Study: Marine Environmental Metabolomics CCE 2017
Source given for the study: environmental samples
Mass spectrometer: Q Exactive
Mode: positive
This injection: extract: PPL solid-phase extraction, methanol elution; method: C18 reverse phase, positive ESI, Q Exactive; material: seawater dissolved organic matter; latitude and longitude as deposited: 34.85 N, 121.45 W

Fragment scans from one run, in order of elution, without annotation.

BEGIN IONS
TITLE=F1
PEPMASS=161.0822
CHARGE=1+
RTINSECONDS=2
79.029 15
92.050 7
93.045 60
95.061 15
96.044 22
107.060 6
108.056 8
111.055 8
119.061 17
120.056 84
121.064 23
134.071 20
136.051 5
161.083 100
END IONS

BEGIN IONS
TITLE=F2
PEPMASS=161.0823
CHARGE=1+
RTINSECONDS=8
79.029 12
92.049 10
93.045 59
95.060 19
96.045 25
107.061 6
108.056 6
111.055 10
119.061 20
120.056 88
121.064 24
134.071 17
136.051 5
161.083 100
END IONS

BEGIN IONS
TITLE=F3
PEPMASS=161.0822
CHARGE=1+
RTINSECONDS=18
79.029 9
92.050 9
93.045 56
95.060 15
96.044 17
105.070 5
108.056 5
111.055 8
119.034 7
119.060 18
120.056 73
121.064 23
134.072 15
161.083 100
END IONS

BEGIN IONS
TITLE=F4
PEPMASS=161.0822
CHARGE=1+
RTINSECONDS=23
79.029 10
92.050 8
93.045 55
95.060 16
96.044 19
105.070 5
107.060 5
111.055 9
119.034 6
119.061 22
120.056 81
121.064 23
134.071 15
161.083 100
END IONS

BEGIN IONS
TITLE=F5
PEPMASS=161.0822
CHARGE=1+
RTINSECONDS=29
79.029 10
92.049 8
93.045 51
95.060 16
96.044 19
107.061 6
108.056 5
111.055 10
119.061 18
120.056 76
121.064 22
134.071 16
136.051 5
161.083 100
END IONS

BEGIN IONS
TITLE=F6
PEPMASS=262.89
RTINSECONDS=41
142.939 44
164.921 100
245.129 3
END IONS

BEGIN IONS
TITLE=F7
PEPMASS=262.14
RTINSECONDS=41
172.112 15
192.102 29
198.128 27
202.123 28
216.103 44
216.139 34
218.118 26
244.097 30
244.133 100
END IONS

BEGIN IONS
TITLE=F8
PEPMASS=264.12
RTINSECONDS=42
142.939 1
143.938 1
160.112 1
164.921 25
165.920 3
200.108 1
202.124 1
204.103 1
218.118 3
220.134 2
222.880 2
246.112 6
246.150 2
264.124 100
END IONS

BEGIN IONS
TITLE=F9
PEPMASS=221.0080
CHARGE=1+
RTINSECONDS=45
82.014 5
100.024 40
118.035 19
179.981 70
192.948 2
197.992 100
202.997 6
221.008 4
END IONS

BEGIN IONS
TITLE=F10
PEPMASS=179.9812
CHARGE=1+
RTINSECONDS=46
82.014 12
100.024 100
118.035 43
156.997 3
157.017 5
174.976 6
179.981 43
END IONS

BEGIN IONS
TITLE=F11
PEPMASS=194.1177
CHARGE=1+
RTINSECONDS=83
107.049 3
135.044 43
141.970 2
142.978 3
148.076 2
149.060 2
170.974 4
176.071 2
176.107 3
194.118 100
END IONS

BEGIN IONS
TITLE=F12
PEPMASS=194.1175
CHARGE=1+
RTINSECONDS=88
107.049 3
135.044 42
141.971 1
142.978 2
148.076 2
149.060 2
170.973 4
176.070 2
176.107 3
194.118 100
END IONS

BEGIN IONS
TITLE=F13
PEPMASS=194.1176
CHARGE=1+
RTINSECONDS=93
93.070 1
107.049 2
135.044 40
135.080 2
141.970 1
142.978 2
148.076 1
166.086 1
170.973 3
176.070 2
176.107 3
194.118 100
END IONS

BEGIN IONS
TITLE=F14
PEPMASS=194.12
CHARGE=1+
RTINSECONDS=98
107.049 3
135.044 37
141.970 1
142.978 1
148.112 1
149.059 1
166.086 1
170.973 2
176.070 2
176.107 2
194.118 100
END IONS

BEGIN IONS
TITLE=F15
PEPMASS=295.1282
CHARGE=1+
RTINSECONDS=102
123.080 3
161.097 4
206.118 5
231.102 3
232.097 6
233.129 5
235.108 4
249.122 9
259.108 3
277.082 7
277.118 33
277.146 3
278.101 9
295.129 100
END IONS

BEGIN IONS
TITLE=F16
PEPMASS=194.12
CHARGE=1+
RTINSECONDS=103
107.049 2
135.044 40
141.971 2
148.075 1
148.112 2
149.060 1
170.973 3
176.070 2
176.107 3
194.118 100
END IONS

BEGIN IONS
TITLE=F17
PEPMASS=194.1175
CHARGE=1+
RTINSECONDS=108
107.049 3
135.044 47
141.970 1
142.978 1
147.117 2
148.075 1
149.059 1
166.086 2
170.973 3
176.071 2
176.107 3
194.118 100
END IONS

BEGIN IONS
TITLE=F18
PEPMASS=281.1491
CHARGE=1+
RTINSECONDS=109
119.086 2
135.081 1
161.096 2
175.075 2
175.112 1
189.091 2
219.113 2
235.111 2
236.091 2
245.129 20
263.103 5
263.139 23
264.087 2
281.150 100
END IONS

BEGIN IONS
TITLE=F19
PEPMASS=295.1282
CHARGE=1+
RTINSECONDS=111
123.080 4
147.080 4
161.097 4
231.114 4
232.097 4
235.108 4
249.124 8
251.139 5
259.109 7
277.082 7
277.118 29
277.149 3
278.104 5
295.129 100
END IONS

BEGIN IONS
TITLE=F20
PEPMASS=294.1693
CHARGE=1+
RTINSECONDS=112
188.107 1
206.082 1
206.116 1
230.118 1
234.148 3
248.093 1
248.130 1
249.123 1
276.060 1
276.089 2
276.127 3
276.162 2
277.118 1
294.170 100
END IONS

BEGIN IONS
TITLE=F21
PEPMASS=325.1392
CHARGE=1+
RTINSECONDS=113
140.071 9
168.066 8
217.086 6
237.087 6
261.117 8
262.108 8
279.095 7
279.134 11
280.119 6
289.118 17
307.091 10
307.128 38
308.114 9
325.140 100
END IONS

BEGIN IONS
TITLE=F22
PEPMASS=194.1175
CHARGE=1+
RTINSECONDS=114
107.049 3
135.044 46
142.978 1
147.117 4
148.076 1
148.112 1
166.086 2
170.973 1
176.070 1
176.107 4
194.118 100
END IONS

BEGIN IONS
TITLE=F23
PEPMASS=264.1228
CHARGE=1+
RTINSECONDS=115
160.112 3
200.108 1
202.123 1
204.103 1
218.118 3
220.134 1
222.114 1
246.112 10
246.150 1
247.108 1
264.123 100
END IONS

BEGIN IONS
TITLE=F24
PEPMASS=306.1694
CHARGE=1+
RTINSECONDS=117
162.056 1
206.119 1
242.156 1
243.135 1
247.071 3
260.092 1
260.132 1
271.113 1
288.092 1
288.127 4
288.163 2
289.083 1
289.116 1
306.170 100
END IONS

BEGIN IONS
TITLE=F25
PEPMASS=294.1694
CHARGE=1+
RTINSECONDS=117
178.086 1
202.087 1
204.101 1
206.082 1
230.082 1
234.113 1
234.148 2
248.091 1
248.129 1
276.088 2
276.125 3
276.162 1
277.119 2
294.170 100
END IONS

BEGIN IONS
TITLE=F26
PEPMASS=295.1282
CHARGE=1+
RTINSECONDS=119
138.091 5
161.096 5
189.091 4
203.107 5
233.129 8
235.109 4
249.123 7
251.140 4
259.109 7
260.092 4
277.118 30
277.152 5
278.103 6
295.129 100
END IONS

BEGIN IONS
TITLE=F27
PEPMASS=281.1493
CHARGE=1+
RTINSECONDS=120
119.085 1
136.076 1
161.059 1
207.113 1
219.113 1
221.130 1
235.107 2
245.091 1
245.129 19
263.102 4
263.139 18
264.086 1
264.121 1
281.149 100
END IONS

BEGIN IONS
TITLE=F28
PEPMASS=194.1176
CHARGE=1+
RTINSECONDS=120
107.049 3
135.044 41
141.971 1
147.117 8
148.076 1
148.112 2
149.060 1
166.086 4
170.973 1
176.071 2
176.107 8
194.118 100
END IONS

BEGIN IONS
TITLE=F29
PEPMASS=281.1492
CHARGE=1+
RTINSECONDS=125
136.062 1
174.091 1
175.075 1
192.102 1
219.113 1
221.128 1
235.107 1
237.123 1
245.129 24
263.103 3
263.139 19
264.087 1
264.122 2
281.149 100
END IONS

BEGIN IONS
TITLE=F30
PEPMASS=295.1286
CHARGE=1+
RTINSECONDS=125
161.096 4
175.076 3
189.091 4
217.122 3
232.097 4
233.130 6
249.125 6
251.140 3
259.110 7
277.080 3
277.119 28
277.153 4
278.102 5
295.129 100
END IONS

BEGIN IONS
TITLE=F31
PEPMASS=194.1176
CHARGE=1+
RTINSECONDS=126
107.049 2
135.044 40
148.075 1
148.112 3
149.060 1
166.086 2
170.973 1
176.071 2
176.107 11
194.118 100
END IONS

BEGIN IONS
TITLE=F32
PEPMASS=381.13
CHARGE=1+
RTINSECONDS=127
176.092 33
213.092 15
243.103 12
271.098 14
289.114 14
299.092 15
303.094 13
317.108 35
321.106 13
335.121 35
345.104 36
363.117 100
363.157 22
381.125 82
END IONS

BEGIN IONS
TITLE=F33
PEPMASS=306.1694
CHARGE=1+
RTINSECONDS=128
124.076 1
190.122 2
194.118 1
242.118 1
243.134 1
260.091 1
260.131 1
278.105 1
288.094 2
288.129 4
288.161 2
289.119 1
289.158 1
306.170 100
END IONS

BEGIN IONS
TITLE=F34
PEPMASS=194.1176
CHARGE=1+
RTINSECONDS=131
107.049 3
135.044 40
148.076 1
148.112 3
149.060 1
166.086 1
170.974 2
176.071 2
176.107 12
194.118 100
END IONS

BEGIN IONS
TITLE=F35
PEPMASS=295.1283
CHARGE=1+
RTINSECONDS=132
175.076 4
189.091 4
203.070 3
231.113 5
232.097 3
233.129 9
249.123 9
250.107 4
259.110 6
277.084 3
277.118 29
277.152 5
278.103 4
295.129 100
END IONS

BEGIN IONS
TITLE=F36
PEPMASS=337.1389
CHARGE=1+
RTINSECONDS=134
189.091 4
217.087 4
227.107 4
273.119 6
274.108 5
275.139 7
277.119 6
291.090 5
291.131 7
301.116 10
319.091 10
319.129 39
320.115 5
337.140 100
END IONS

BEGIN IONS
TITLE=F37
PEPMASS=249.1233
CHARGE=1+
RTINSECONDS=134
147.081 3
176.108 4
188.143 3
189.091 2
203.118 6
204.103 2
205.134 5
214.123 3
231.040 2
231.076 4
231.114 26
231.150 59
232.097 3
249.124 100
END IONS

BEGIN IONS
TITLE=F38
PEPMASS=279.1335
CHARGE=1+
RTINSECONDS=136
145.102 2
159.081 2
161.096 2
216.101 2
217.098 2
233.093 2
233.129 3
234.113 3
235.144 3
243.113 2
261.087 4
261.124 14
262.107 4
279.135 100
END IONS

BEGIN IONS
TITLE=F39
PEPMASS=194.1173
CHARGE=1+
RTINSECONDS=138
107.049 2
135.044 38
148.112 3
149.060 1
149.071 1
166.086 2
170.974 1
176.071 3
176.107 13
194.118 100
END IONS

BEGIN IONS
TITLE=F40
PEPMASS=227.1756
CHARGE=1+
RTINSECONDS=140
79.054 2
96.081 18
97.065 1
113.107 3
114.091 14
115.075 1
209.165 22
210.148 1
227.176 100
END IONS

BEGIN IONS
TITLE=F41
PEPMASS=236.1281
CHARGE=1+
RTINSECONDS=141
121.076 5
172.112 11
174.128 7
177.054 3
190.087 4
190.122 5
192.102 3
200.107 31
208.097 3
208.134 1
218.085 6
218.118 46
218.154 4
236.129 100
END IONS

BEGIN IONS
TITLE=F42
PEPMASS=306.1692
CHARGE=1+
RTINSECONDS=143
178.086 1
242.121 1
260.092 1
260.130 1
261.123 1
278.106 1
288.095 2
288.128 3
288.162 2
289.119 1
306.170 100
END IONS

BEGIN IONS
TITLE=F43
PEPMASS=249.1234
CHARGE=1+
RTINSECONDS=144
186.128 2
188.144 4
202.123 2
203.121 4
203.156 3
205.133 4
207.114 3
214.123 8
231.042 5
231.083 3
231.113 18
231.149 100
232.097 2
249.124 92
END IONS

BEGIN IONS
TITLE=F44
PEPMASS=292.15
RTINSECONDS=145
139.086 21
204.102 19
228.103 19
228.139 23
230.154 36
231.151 20
241.128 43
246.112 21
256.153 44
274.079 21
274.104 100
274.145 67
275.107 19
275.139 53
END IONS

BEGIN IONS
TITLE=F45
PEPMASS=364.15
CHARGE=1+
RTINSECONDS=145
138.055 12
170.082 3
188.093 7
230.102 6
266.175 100
318.102 5
318.139 4
319.129 4
328.123 5
346.095 4
346.136 14
346.172 4
346.207 2
347.127 4
END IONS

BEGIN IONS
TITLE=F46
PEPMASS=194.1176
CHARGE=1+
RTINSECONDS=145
107.049 3
135.044 40
148.112 2
149.060 2
162.092 2
166.086 3
176.070 3
176.107 8
181.072 1
194.118 100
END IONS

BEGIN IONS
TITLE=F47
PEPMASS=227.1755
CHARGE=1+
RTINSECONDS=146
79.055 2
93.070 2
96.081 17
97.065 1
113.108 3
114.091 12
125.059 1
163.075 1
167.070 2
181.086 2
182.081 1
209.132 1
209.165 22
227.176 100
END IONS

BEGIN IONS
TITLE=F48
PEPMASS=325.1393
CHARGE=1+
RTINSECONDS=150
124.076 6
173.096 6
201.090 7
218.117 9
221.130 9
261.125 10
262.107 7
263.139 6
279.134 21
289.115 13
307.089 8
307.128 49
308.111 12
325.140 100
END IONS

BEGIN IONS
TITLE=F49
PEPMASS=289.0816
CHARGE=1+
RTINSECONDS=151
137.107 3
155.118 16
181.098 2
184.076 8
227.082 15
245.093 3
271.071 98
289.082 100
END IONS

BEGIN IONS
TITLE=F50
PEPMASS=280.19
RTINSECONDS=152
216.103 2
222.112 1
234.077 2
234.111 3
234.150 1
235.108 2
244.098 2
248.111 2
252.123 2
262.071 2
262.105 9
262.145 2
262.181 2
280.191 100
END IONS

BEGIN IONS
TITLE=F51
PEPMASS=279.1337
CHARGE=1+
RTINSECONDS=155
122.072 3
159.081 3
163.087 8
173.096 3
187.112 3
217.134 3
233.129 5
234.113 3
235.144 4
247.108 5
261.086 4
261.124 23
262.107 3
279.135 100
END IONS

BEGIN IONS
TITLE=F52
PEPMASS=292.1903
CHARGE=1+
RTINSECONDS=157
151.086 1
230.118 1
230.153 1
233.092 1
246.076 1
246.114 2
246.149 1
247.145 2
256.096 1
256.152 1
274.110 5
274.147 3
275.139 2
292.191 100
END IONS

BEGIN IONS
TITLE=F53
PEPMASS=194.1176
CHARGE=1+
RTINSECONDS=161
107.049 2
135.044 36
136.076 1
148.076 1
149.060 1
166.087 2
176.070 2
176.107 5
194.118 100
END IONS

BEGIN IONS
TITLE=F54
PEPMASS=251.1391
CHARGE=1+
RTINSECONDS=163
119.085 2
122.060 4
139.087 2
140.071 17
163.075 2
177.091 2
191.107 2
205.123 3
206.118 5
215.118 2
233.096 7
233.129 39
234.113 8
251.139 100
END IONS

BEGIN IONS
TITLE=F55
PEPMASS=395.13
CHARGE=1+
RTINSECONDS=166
241.087 18
243.102 17
271.097 23
285.076 17
285.114 25
313.108 30
331.121 52
335.121 17
341.103 20
349.134 33
359.119 60
377.090 21
377.132 100
377.172 20
END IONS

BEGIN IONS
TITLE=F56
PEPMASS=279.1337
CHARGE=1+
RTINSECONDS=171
124.076 4
137.096 8
143.082 5
145.101 4
173.096 5
215.108 4
233.129 6
234.113 4
235.145 5
261.086 5
261.123 24
261.159 4
262.107 6
279.135 100
END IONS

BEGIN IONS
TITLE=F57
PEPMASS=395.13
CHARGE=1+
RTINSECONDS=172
197.096 18
215.107 20
243.102 19
271.097 20
285.113 29
303.126 19
313.109 33
331.122 46
349.093 19
349.135 39
359.115 54
377.088 22
377.132 100
377.172 22
END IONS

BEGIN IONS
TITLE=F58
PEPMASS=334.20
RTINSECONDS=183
105.070 1
218.166 3
236.176 12
254.186 6
271.115 1
288.126 2
299.111 1
306.135 1
316.081 1
316.122 3
316.160 3
316.192 2
317.151 1
334.202 100
END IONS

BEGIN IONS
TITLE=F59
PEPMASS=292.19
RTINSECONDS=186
202.123 1
228.104 2
230.155 1
232.098 1
246.110 2
246.151 1
264.124 1
274.076 1
274.109 4
274.145 2
274.181 1
275.111 1
275.139 1
292.191 100
END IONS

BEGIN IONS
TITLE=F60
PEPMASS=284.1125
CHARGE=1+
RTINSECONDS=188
107.086 14
133.065 4
151.075 10
192.102 21
220.097 10
224.128 3
238.108 24
240.077 3
248.057 4
248.090 4
266.068 4
266.102 100
266.143 4
284.113 35
END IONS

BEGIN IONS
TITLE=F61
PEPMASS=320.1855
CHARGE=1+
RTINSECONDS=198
176.144 9
190.159 1
220.134 2
258.150 1
274.110 2
274.145 1
275.140 1
285.096 1
292.117 1
302.106 3
302.142 3
302.176 2
303.134 1
320.186 100
END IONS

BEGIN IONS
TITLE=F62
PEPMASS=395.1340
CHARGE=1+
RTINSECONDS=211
241.123 22
243.101 23
257.118 30
285.113 38
303.123 31
313.107 34
313.144 30
331.119 49
349.131 36
359.112 44
359.153 25
377.124 77
377.167 34
395.137 100
END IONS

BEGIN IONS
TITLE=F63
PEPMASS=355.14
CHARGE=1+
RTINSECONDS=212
201.091 46
203.107 50
217.122 43
227.107 50
231.101 58
245.118 61
273.112 91
291.123 83
301.107 46
309.097 47
319.119 81
337.091 47
337.133 100
355.140 56
END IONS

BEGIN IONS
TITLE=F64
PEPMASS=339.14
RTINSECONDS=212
187.112 49
201.091 64
203.106 47
215.107 45
229.086 46
247.095 55
257.118 55
275.093 70
275.130 63
293.103 50
303.125 66
321.099 72
321.142 100
322.126 50
END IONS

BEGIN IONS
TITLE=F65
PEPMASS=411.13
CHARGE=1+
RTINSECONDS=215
257.118 45
273.112 50
301.107 62
301.143 47
329.102 80
329.139 64
347.114 100
347.151 43
365.122 60
375.104 76
375.152 59
393.121 96
393.160 74
411.130 98
END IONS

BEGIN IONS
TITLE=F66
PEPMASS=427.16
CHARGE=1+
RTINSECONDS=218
227.107 50
299.128 45
317.102 54
317.139 57
327.123 55
345.097 56
345.135 100
363.107 71
363.145 72
373.130 57
391.103 50
391.144 82
409.113 48
409.161 54
END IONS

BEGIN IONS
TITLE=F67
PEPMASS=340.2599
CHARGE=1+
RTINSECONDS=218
96.081 21
113.107 10
114.091 24
209.165 52
226.192 7
227.176 24
322.129 2
322.249 100
340.260 95
END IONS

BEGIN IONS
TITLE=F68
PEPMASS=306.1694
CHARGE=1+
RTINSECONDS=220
96.081 10
119.085 2
205.086 2
214.086 2
228.138 7
256.133 9
260.129 2
260.165 3
262.217 3
274.144 17
288.125 4
288.159 15
288.195 2
306.170 100
END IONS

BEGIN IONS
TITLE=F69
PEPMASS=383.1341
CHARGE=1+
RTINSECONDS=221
213.092 38
229.122 40
245.118 44
259.097 43
273.112 72
291.123 39
301.107 73
301.143 49
319.119 89
337.130 48
347.114 76
347.151 41
365.123 100
383.135 65
END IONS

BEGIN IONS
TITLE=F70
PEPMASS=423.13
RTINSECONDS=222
269.118 32
285.112 32
313.107 33
331.118 36
341.102 41
341.137 47
359.113 54
359.153 60
369.134 32
377.121 38
387.154 54
405.122 69
405.171 64
423.128 100
END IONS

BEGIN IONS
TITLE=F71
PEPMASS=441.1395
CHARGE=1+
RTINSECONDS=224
201.092 52
227.107 48
285.112 54
313.107 63
313.144 43
317.102 54
331.118 60
341.102 47
341.135 52
359.111 92
359.152 64
377.121 78
405.112 82
423.124 100
END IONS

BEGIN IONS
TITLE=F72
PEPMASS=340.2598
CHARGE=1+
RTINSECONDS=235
100.112 28
114.091 7
196.170 10
209.165 6
210.149 3
213.196 32
223.144 4
226.192 7
276.126 3
294.135 3
304.120 3
322.129 10
322.249 62
340.259 100
END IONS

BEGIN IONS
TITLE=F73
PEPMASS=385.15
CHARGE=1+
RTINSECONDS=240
215.107 48
229.123 43
243.103 42
257.117 53
261.112 47
275.128 67
285.112 58
303.123 100
321.097 48
321.134 89
331.117 66
339.145 47
349.129 94
367.141 77
END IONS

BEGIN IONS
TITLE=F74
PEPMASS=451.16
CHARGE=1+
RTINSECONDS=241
227.107 24
239.108 28
281.118 27
295.132 26
299.128 26
341.139 37
369.133 45
387.145 47
397.131 25
405.161 32
415.137 59
433.153 61
447.345 31
451.163 100
END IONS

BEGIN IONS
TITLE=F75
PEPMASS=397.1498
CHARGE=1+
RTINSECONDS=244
227.107 41
241.123 50
245.117 42
269.117 57
273.112 50
287.128 71
297.112 45
315.122 100
333.134 99
343.118 45
351.145 45
361.129 81
379.140 97
397.148 65
END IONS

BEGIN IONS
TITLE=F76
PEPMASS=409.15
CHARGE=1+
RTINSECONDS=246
229.122 26
253.123 26
255.138 28
257.117 27
281.117 26
299.128 42
317.139 36
327.123 55
327.160 24
345.135 67
363.147 44
373.128 43
391.141 78
409.151 100
END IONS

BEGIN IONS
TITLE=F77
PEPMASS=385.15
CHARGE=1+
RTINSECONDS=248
189.091 35
203.107 41
215.107 44
243.102 44
247.095 38
257.118 55
275.128 64
285.112 44
303.123 100
321.097 35
321.134 94
331.118 47
349.129 76
367.138 62
END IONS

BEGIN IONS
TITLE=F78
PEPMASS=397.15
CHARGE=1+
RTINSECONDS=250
227.107 41
241.123 39
259.133 37
269.117 51
273.113 46
287.128 65
297.112 37
315.122 89
333.134 87
343.117 39
351.146 46
361.129 100
379.139 94
397.148 63
END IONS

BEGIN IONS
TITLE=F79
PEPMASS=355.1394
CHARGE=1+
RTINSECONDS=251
203.107 49
217.087 33
217.123 41
229.122 37
231.102 43
245.117 71
263.128 44
273.112 76
291.123 100
309.134 47
319.118 75
319.154 42
337.129 95
355.139 38
END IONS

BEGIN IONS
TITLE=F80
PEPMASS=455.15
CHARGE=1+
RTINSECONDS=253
189.091 54
285.112 57
299.128 56
309.111 58
327.122 79
345.134 67
355.117 60
355.157 60
373.126 100
391.137 80
401.116 62
419.128 73
437.141 93
447.351 53
END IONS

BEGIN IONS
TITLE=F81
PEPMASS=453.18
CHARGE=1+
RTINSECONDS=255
253.123 35
325.144 47
329.139 36
343.118 38
343.155 45
371.109 47
371.150 56
389.116 54
389.165 54
399.143 37
417.161 62
435.129 53
435.178 37
453.182 100
END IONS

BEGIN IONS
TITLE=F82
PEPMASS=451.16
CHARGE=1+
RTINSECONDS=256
109.065 21
281.117 23
313.144 26
323.127 25
327.124 22
341.139 30
359.150 24
369.134 47
387.143 49
405.158 24
415.136 34
433.150 63
447.348 27
451.162 100
END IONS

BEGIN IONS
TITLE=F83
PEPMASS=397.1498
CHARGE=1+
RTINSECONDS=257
227.107 42
241.123 48
245.118 42
269.118 48
273.112 50
287.128 83
297.113 44
315.122 99
333.134 100
343.118 53
351.145 60
361.130 89
379.139 92
397.146 58
END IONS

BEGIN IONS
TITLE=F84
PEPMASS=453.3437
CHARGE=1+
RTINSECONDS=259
96.081 9
113.107 5
114.091 25
209.165 30
226.192 9
227.176 5
228.160 9
322.249 34
340.261 5
371.150 3
389.165 3
435.175 4
435.333 63
453.344 100
END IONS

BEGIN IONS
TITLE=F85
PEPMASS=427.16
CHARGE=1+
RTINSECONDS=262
271.133 52
285.112 41
299.128 73
301.143 36
303.123 41
317.139 55
327.123 56
331.118 40
335.150 38
345.134 100
363.145 91
373.127 60
391.138 96
409.149 71
END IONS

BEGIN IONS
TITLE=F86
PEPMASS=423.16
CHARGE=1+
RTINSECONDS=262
241.123 37
253.122 38
299.128 43
313.143 65
317.139 38
323.128 40
331.155 44
341.139 85
359.113 43
359.150 99
377.165 48
387.145 81
405.117 41
405.159 100
END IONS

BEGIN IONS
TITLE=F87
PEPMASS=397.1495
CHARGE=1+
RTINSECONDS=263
215.107 40
241.123 39
245.117 46
269.117 53
273.112 41
287.127 66
305.138 50
315.122 79
333.133 100
343.118 46
351.143 55
361.129 76
379.138 85
397.144 67
END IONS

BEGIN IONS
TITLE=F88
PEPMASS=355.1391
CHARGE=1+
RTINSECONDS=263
203.107 46
217.122 39
227.107 34
229.122 32
231.101 38
245.118 60
263.128 34
273.112 80
273.148 33
291.123 97
301.107 34
309.131 55
319.118 80
337.129 100
END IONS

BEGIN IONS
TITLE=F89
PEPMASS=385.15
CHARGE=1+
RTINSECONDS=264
187.112 35
215.107 45
229.123 33
257.117 54
259.132 30
261.111 33
275.128 60
285.112 40
303.122 100
303.159 31
321.134 80
331.118 50
349.129 74
367.136 49
END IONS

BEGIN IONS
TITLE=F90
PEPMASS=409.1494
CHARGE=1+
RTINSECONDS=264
253.123 31
271.133 31
285.112 28
299.128 42
317.138 37
327.123 52
327.160 29
345.134 65
355.117 28
363.146 38
373.125 50
373.173 28
391.138 91
409.150 100
END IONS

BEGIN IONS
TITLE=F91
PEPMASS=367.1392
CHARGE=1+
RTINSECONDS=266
215.107 43
229.123 41
257.118 62
275.128 52
285.112 57
285.148 40
303.122 91
303.159 41
321.134 53
331.118 56
331.155 38
349.129 98
349.168 46
367.139 100
END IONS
